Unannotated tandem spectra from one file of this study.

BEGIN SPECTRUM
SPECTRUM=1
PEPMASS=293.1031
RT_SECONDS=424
* m/z:175.0339 | y:100
* m/z:203.0350 | y:54
* m/z:189.0191 | y:43
* m/z:161.0213 | y:34
* m/z:261.0780 | y:22
* m/z:204.0401 | y:12
* m/z:176.0481 | y:11
* m/z:262.0828 | y:5
* m/z:263.0836 | y:1
END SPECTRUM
